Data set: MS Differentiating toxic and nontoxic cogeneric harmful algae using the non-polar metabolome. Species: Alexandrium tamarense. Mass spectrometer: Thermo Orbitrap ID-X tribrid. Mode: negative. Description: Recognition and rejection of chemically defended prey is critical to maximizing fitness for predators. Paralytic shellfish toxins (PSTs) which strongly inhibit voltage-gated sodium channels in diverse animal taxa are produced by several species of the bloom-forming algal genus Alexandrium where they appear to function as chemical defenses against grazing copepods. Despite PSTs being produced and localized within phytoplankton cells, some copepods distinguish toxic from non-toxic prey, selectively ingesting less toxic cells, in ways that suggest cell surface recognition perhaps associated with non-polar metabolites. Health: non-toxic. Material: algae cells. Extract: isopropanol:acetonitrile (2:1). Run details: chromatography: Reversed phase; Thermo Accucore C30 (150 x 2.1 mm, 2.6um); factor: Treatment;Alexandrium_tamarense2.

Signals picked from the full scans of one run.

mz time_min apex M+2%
830.470 2.86 1.1e6 13
813.480 2.87 1.7e8 15
1003.563 2.87 1.2e8 21
1772.047 2.87 2.5e6 74
1581.963 2.87 2.3e6 46
1962.131 2.87 1.3e6 76
993.536 2.87 9.1e5 44
723.436 2.88 2.7e6 13
803.452 2.88 2.6e6 24
911.499 2.88 1.3e6 22
881.467 2.89 5.7e6 16
682.490 2.89 1.9e6 11
681.412 2.90 1.8e6 12
1015.564 2.90 1.5e6 16
1071.552 2.90 1.1e6 22
739.479 2.91 2.4e6 11
723.484 2.92 7.0e5 16
639.448 2.93 9.0e5 10
979.564 2.93 1.1e7 17
761.452 2.93 1.6e6 11
864.563 2.94 1.4e6 17
898.627 2.94 7.8e5 18
778.457 2.95 9.9e5 9
664.479 2.95 8.4e5 11
413.375 2.96 3.5e6 4
789.495 2.96 3.4e6 13
158.975 2.96 1.5e6 -
465.432 2.96 1.4e6 5
815.495 2.97 9.5e6 14
907.483 2.99 1.6e6 -
696.506 2.99 9.5e5 12
953.473 2.99 8.6e5 -
668.511 2.99 8.5e5 10
839.495 3.00 8.5e7 16
1633.992 3.00 1.3e6 63
829.467 3.00 1.1e6 26
495.443 3.00 1.1e6 -
837.483 3.01 1.5e7 -
1029.580 3.01 6.4e6 23
564.344 3.01 1.3e6 -
695.510 3.01 7.8e5 54
937.514 3.02 1.8e7 16
773.500 3.02 1.0e6 14
689.463 3.03 1.4e6 11
737.452 3.05 1.3e6 17
976.616 3.05 5.0e6 18
1005.580 3.05 2.4e6 21
890.579 3.07 5.6e6 17
1093.617 3.07 8.1e5 27
815.496 3.08 4.8e6 13
746.543 3.09 5.3e6 10
158.975 3.09 2.5e6 4
765.471 3.09 2.2e6 12
383.189 3.10 3.2e6 3
841.511 3.11 9.9e7 16
955.489 3.11 4.2e6 21
831.483 3.11 2.1e6 33
682.526 3.11 1.5e6 9
858.501 3.11 1.0e6 -
669.404 3.11 8.7e5 9
909.499 3.12 4.0e6 15
876.585 3.12 3.7e6 17
1638.025 3.12 1.5e6 69
790.548 3.12 8.4e5 20
741.471 3.15 9.9e5 13
593.405 3.15 9.7e5 17
853.511 3.15 9.7e5 23
866.579 3.15 8.8e5 13
574.414 3.15 6.8e5 -
1559.981 3.16 7.5e5 57
865.511 3.16 4.7e6 16
615.463 3.16 1.1e6 13
649.411 3.16 9.3e5 12
763.467 3.17 6.4e7 11
693.418 3.17 1.2e6 9
831.455 3.17 7.5e5 12
686.477 3.17 7.2e5 22
197.808 3.18 8.4e5 -
666.495 3.19 8.0e5 8
817.511 3.20 2.2e7 15
1043.601 3.21 7.2e6 17
916.594 3.24 5.2e7 22
1788.192 3.24 1.0e6 86
1688.161 3.27 7.0e5 55
816.563 3.29 4.9e7 15
867.527 3.29 1.4e7 16
1588.129 3.29 9.6e5 48
718.511 3.30 1.1e6 10
650.500 3.30 8.5e5 12
884.551 3.30 8.1e5 14
651.426 3.31 9.8e5 10
695.433 3.32 1.6e6 9
789.483 3.32 7.6e5 -
680.510 3.33 1.4e6 12
717.471 3.34 4.8e6 9
667.479 3.34 1.5e6 -
767.495 3.34 1.2e6 14
646.490 3.34 8.6e5 9
843.527 3.35 2.3e6 15
668.482 3.37 7.0e5 -
